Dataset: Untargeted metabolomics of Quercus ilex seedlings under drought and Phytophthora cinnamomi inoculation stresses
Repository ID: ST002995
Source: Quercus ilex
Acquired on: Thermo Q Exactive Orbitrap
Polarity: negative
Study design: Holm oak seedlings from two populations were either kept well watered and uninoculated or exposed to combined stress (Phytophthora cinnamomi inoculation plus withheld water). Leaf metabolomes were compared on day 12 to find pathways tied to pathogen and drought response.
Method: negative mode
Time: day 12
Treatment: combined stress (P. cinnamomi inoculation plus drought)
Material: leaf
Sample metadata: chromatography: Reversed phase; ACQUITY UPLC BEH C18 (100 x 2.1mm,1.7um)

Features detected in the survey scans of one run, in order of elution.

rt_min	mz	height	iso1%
0.62	347.0425	6.1e5	-
0.63	335.0592	5.1e5	-
0.64	252.9729	4.3e6	-
0.64	232.9392	3.6e6	-
0.64	112.9815	2.9e6	-
0.64	319.9469	2.3e6	-
0.64	133.0100	2.2e6	-
0.64	112.9888	2.1e6	-
0.64	231.9309	1.6e6	-
0.64	350.9496	1.2e6	-
0.64	112.9920	8.1e5	-
0.64	187.9412	7.0e5	-
0.64	417.9244	5.2e5	-
0.64	112.4174	4.4e5	-
0.66	210.9623	4.0e6	-
0.66	419.0604	1.7e6	14
0.66	201.0015	1.5e6	-
0.66	451.0870	1.4e6	-
0.66	283.9023	1.3e6	-
0.66	487.1304	1.1e6	-
0.66	389.9531	9.5e5	-
0.66	381.8793	7.3e5	-
0.66	303.0718	6.2e5	-
0.67	271.0223	1.0e6	-
0.67	315.0526	5.1e5	-
0.68	175.0611	2.2e6	8
0.68	248.9602	5.8e5	-
0.68	429.1245	4.4e5	-
0.70	281.0876	4.3e6	11
0.70	134.0471	2.3e6	-
0.70	314.9052	9.8e5	-
0.70	212.9107	5.2e5	-
0.71	643.1724	7.8e5	28
0.71	323.0980	7.7e5	-
0.71	248.0399	6.9e5	-
0.72	142.9749	1.7e6	-
0.72	134.8946	1.2e6	-
0.74	232.9443	4.9e5	-
0.75	216.9283	2.8e6	-
0.75	631.0573	1.0e6	32
0.75	198.9177	5.1e5	-
0.76	117.9286	1.3e6	-
0.78	261.0378	9.8e5	-
0.79	181.0176	1.5e6	-
0.80	100.9335	2.9e6	-
0.80	144.9233	1.2e6	-
0.80	297.1188	9.1e5	-
0.80	395.0959	7.9e5	-
0.80	291.8744	5.0e5	-
0.82	241.8920	2.5e6	-
0.82	343.1242	2.0e6	11
0.82	167.0209	1.3e6	-
0.82	389.0361	1.1e6	13
0.82	285.9084	5.0e5	-
0.83	304.0784	2.5e6	13
0.83	355.0304	2.4e6	14
0.83	337.0775	1.0e6	-
0.83	353.0148	7.0e5	-
0.83	387.0204	6.3e5	-
0.83	315.0721	4.8e5	28
0.83	369.0096	4.8e5	-
0.83	197.0455	4.6e5	-
0.84	703.1700	9.1e5	-
0.84	381.1035	6.7e5	-
0.86	313.1139	1.7e6	12
0.86	239.0594	5.9e5	-
0.87	483.0675	1.3e6	14
0.87	171.0410	8.3e5	-
0.87	649.0678	6.3e5	31
0.87	579.0398	5.1e5	-
0.89	283.1033	1.2e6	-
0.89	203.0196	1.1e6	-
0.89	290.9456	1.0e6	-
0.89	184.9547	9.2e5	-
0.89	673.0893	8.6e5	32
0.89	216.0512	8.4e5	-
0.89	294.9932	5.9e5	-
0.90	289.9366	4.1e6	-
0.90	172.0615	2.9e6	12
0.90	310.9783	2.3e6	7
0.90	341.9077	1.5e6	-
0.90	405.0285	1.1e6	-
0.90	259.0070	1.0e6	-
0.90	365.1085	7.5e5	-
0.90	361.0582	7.2e5	-
0.90	213.0014	7.0e5	-
0.90	435.9579	6.2e5	-
0.90	408.9554	5.0e5	-
0.90	217.0161	4.4e5	-
0.91	126.9358	1.6e6	-
0.91	200.0563	1.5e6	-
0.91	259.0222	1.2e6	-
0.91	128.9329	1.1e6	-
0.91	130.0508	8.5e5	-
0.91	82.9460	4.7e5	-
0.93	275.0384	2.3e6	8
0.93	197.0222	4.7e5	-
0.93	169.0254	4.6e5	-
0.94	133.0505	2.5e6	6
0.94	201.0406	6.3e5	-
